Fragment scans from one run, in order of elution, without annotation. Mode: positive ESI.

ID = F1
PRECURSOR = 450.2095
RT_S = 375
450.2126 = 1000
412.2496 = 87
390.1768 = 89
387.0391 = 80
384.2957 = 71
360.9323 = 78
358.9507 = 91
353.9579 = 125
341.9341 = 67
341.0007 = 63
335.1822 = 69
333.0359 = 65
330.1711 = 264
319.1759 = 65
315.0881 = 65
297.0309 = 71
274.9810 = 95
139.0367 = 71
$$$$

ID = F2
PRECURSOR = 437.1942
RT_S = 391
437.1974 = 1000
399.1593 = 44
398.2466 = 50
390.4079 = 51
345.0836 = 67
342.4052 = 58
317.0237 = 54
287.0694 = 54
278.8756 = 62
267.1661 = 47
263.9637 = 47
260.9056 = 53
208.9807 = 68
195.1490 = 58
159.0765 = 46
156.0254 = 53
112.9914 = 47
100.9474 = 47
$$$$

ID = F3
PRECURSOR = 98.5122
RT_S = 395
97.0053 = 124
96.0119 = 498
88.0244 = 166
87.9814 = 140
87.0048 = 1000
84.9703 = 156
79.0170 = 36
76.0184 = 65
$$$$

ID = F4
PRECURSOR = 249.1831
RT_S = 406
249.1838 = 1000
245.0862 = 128
221.0219 = 85
219.9402 = 128
216.0988 = 112
209.0438 = 122
207.0153 = 97
206.0141 = 94
191.0703 = 106
184.9701 = 97
178.0408 = 103
161.0136 = 103
154.9926 = 109
152.9822 = 128
130.9964 = 91
107.0852 = 82
$$$$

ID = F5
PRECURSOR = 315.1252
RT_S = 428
309.0983 = 35
307.9366 = 30
299.0567 = 40
258.1517 = 34
245.0488 = 31
233.0649 = 35
225.0420 = 32
194.9950 = 29
191.0289 = 41
158.9927 = 34
150.0585 = 135
149.0596 = 1000
146.9960 = 29
139.1104 = 44
115.0497 = 33
105.8709 = 32
105.0330 = 208
97.1004 = 27
$$$$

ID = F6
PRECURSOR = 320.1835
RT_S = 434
320.1876 = 1000
265.1285 = 110
262.1416 = 55
230.0051 = 97
210.0341 = 211
157.0435 = 160
148.9082 = 156
133.1002 = 110
121.0654 = 139
$$$$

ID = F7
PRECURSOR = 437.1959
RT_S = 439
437.1926 = 1000
397.1570 = 70
396.1209 = 62
395.1891 = 86
375.0927 = 68
335.1476 = 71
323.1956 = 61
323.1636 = 112
263.1407 = 68
250.8097 = 105
243.0230 = 71
239.1335 = 78
192.8505 = 66
143.0800 = 87
133.0583 = 59
125.0927 = 64
124.9998 = 68
97.0684 = 64
$$$$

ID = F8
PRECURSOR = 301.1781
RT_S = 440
301.1822 = 1000
299.2091 = 82
297.8477 = 72
297.1003 = 80
297.0746 = 63
278.8553 = 89
276.9520 = 58
263.2184 = 99
255.0010 = 80
251.2003 = 53
191.1458 = 97
191.0732 = 101
183.1044 = 70
175.0419 = 56
174.9192 = 65
149.0840 = 80
132.0424 = 114
113.0602 = 133
$$$$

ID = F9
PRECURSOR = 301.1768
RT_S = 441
301.1791 = 1000
283.2457 = 123
279.1003 = 137
264.1306 = 107
260.7955 = 93
252.0013 = 107
240.9238 = 97
237.0641 = 100
227.0460 = 137
220.9218 = 157
192.8780 = 117
152.9869 = 133
137.0962 = 87
133.0636 = 97
132.0435 = 120
131.9356 = 117
123.0830 = 157
95.0605 = 117
$$$$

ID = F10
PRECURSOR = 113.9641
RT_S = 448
113.9614 = 1000
100.9453 = 170
97.0670 = 103
91.0039 = 190
90.9478 = 134
$$$$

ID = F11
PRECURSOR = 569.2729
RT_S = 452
569.2759 = 1000
567.2562 = 322
548.5049 = 159
491.2098 = 136
478.5092 = 136
381.1938 = 136
348.0020 = 159
343.9681 = 220
292.0921 = 136
268.9776 = 151
263.2452 = 125
257.0108 = 186
251.0914 = 151
251.0484 = 129
216.8875 = 129
200.9694 = 144
184.0795 = 273
159.0253 = 167
$$$$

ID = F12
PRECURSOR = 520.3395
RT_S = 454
520.3434 = 1000
460.4693 = 88
443.1492 = 90
387.1760 = 98
370.9566 = 74
342.9099 = 84
291.9501 = 68
250.8073 = 138
247.9413 = 92
186.0874 = 76
185.0763 = 120
184.0716 = 458
172.9374 = 78
158.0209 = 76
133.0891 = 90
124.9997 = 140
104.1065 = 214
86.0951 = 354
$$$$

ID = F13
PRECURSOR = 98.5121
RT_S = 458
96.0096 = 1000
88.0059 = 117
87.0611 = 66
87.0380 = 38
87.0051 = 454
77.9988 = 151
$$$$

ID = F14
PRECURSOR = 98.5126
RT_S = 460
96.0106 = 787
87.0044 = 1000
80.0517 = 98
78.9990 = 122
78.0000 = 115
$$$$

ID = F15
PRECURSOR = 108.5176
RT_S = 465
96.0087 = 1000
88.0012 = 79
87.0050 = 762
82.9986 = 490
77.9979 = 232
76.9995 = 106
$$$$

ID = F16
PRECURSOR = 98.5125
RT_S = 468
97.0088 = 48
96.0647 = 55
96.0113 = 316
87.0033 = 1000
78.9990 = 117
$$$$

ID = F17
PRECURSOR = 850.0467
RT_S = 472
850.0463 = 226
846.8098 = 148
807.9997 = 1000
791.6763 = 151
780.3950 = 183
698.3749 = 132
675.9630 = 124
664.8741 = 148
557.0332 = 135
417.2605 = 121
240.1357 = 156
223.1564 = 127
209.0073 = 119
200.8710 = 121
186.1509 = 132
184.0721 = 369
166.0872 = 154
162.9425 = 183
$$$$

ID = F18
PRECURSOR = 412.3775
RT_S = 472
412.3818 = 1000
389.7807 = 84
389.2826 = 103
388.1852 = 115
373.2665 = 84
345.2063 = 96
341.1837 = 162
334.9633 = 84
312.2892 = 98
285.1512 = 82
284.1813 = 80
256.2335 = 98
242.1311 = 80
209.0160 = 115
205.9742 = 82
197.1549 = 84
188.9615 = 91
85.0989 = 80
$$$$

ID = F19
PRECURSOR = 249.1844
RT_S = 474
249.1807 = 1000
245.0568 = 78
238.0852 = 176
234.9823 = 144
232.0897 = 69
228.8443 = 110
208.8584 = 97
207.9832 = 88
197.0149 = 116
194.1228 = 81
193.1201 = 364
189.1098 = 69
170.0148 = 147
168.0753 = 144
157.1085 = 113
136.9535 = 75
133.0651 = 370
83.0198 = 97
$$$$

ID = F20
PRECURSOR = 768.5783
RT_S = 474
768.5870 = 200
730.3970 = 45
721.1401 = 53
502.7953 = 48
426.1691 = 69
407.1877 = 75
310.9431 = 50
299.2640 = 44
216.1602 = 49
207.1139 = 49
187.1305 = 44
184.0741 = 1000
183.9728 = 55
175.1338 = 45
169.1011 = 45
123.0460 = 44
115.0869 = 45
111.0777 = 54
$$$$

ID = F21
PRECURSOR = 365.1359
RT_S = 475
365.1412 = 1000
363.2578 = 70
345.9471 = 94
343.1696 = 73
341.9689 = 70
340.7607 = 85
336.8853 = 62
327.1374 = 143
282.0800 = 92
277.9140 = 75
252.1698 = 49
250.8827 = 66
209.9953 = 55
193.0835 = 53
167.0258 = 58
139.0808 = 64
135.0018 = 51
82.9435 = 51
$$$$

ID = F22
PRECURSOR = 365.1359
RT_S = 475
365.1341 = 1000
358.8239 = 48
346.8572 = 53
345.6843 = 61
341.2384 = 48
324.9378 = 42
308.8783 = 45
306.9233 = 102
303.1307 = 49
282.8812 = 47
277.1894 = 43
232.9433 = 47
229.0755 = 42
195.1059 = 39
184.0729 = 73
160.0028 = 53
115.0392 = 44
80.9457 = 45
$$$$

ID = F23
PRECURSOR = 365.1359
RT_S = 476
365.1378 = 1000
357.8290 = 111
350.3704 = 129
345.7185 = 86
345.0779 = 91
342.0354 = 122
338.9842 = 86
337.2108 = 96
326.3479 = 78
325.0653 = 111
313.1841 = 81
305.0289 = 84
302.9060 = 84
298.8172 = 76
295.0005 = 104
234.9549 = 91
150.8930 = 94
80.9517 = 86
$$$$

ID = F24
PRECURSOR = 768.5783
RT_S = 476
768.5825 = 336
766.1880 = 57
737.9520 = 74
705.1685 = 56
514.1895 = 56
476.9894 = 40
456.8006 = 82
453.1289 = 60
442.2287 = 40
414.8956 = 46
294.9906 = 43
237.1172 = 48
213.1752 = 40
184.0720 = 1000
177.1283 = 41
159.0904 = 54
123.0410 = 48
117.0701 = 46
$$$$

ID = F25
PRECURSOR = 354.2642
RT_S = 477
350.8900 = 147
343.2941 = 199
336.1609 = 116
313.2703 = 177
312.2560 = 199
312.1732 = 116
302.3752 = 133
264.2687 = 438
242.1406 = 235
200.1329 = 305
185.0760 = 202
184.0728 = 1000
183.1015 = 122
182.1186 = 454
166.8704 = 133
137.1161 = 133
132.0110 = 125
119.0843 = 122
$$$$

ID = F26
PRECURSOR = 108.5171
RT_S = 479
106.0160 = 159
101.0364 = 164
96.0055 = 206
95.9421 = 215
87.0028 = 1000
78.0001 = 164
$$$$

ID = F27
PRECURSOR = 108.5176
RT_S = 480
106.0339 = 170
97.9966 = 96
96.0110 = 936
95.0128 = 133
87.0047 = 1000
86.0026 = 119
85.0234 = 220
$$$$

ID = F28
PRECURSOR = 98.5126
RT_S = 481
97.0105 = 462
96.0113 = 853
88.0041 = 695
87.0044 = 1000
84.9976 = 137
83.9980 = 120
78.9087 = 79
77.9996 = 68
$$$$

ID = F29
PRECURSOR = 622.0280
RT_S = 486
622.0295 = 1000
558.0251 = 45
540.0064 = 158
477.9836 = 37
475.9947 = 28
455.9873 = 52
415.9711 = 36
393.9700 = 34
331.9480 = 66
289.9393 = 28
267.9395 = 49
248.9194 = 46
246.9225 = 49
245.9368 = 53
225.9299 = 38
212.9175 = 51
206.9708 = 34
186.9630 = 53
$$$$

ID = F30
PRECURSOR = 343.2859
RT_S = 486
323.2321 = 128
307.2491 = 142
296.8253 = 168
296.3051 = 159
277.8541 = 142
211.9437 = 128
203.1185 = 226
184.0723 = 434
174.9797 = 128
172.9813 = 142
166.9783 = 119
164.0779 = 150
163.0750 = 1000
142.0022 = 203
123.0392 = 124
107.0232 = 137
105.0346 = 319
77.0420 = 168
$$$$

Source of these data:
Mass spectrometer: maXis 4G
This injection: run type: blank
Data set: Nobel twin study blood plasma
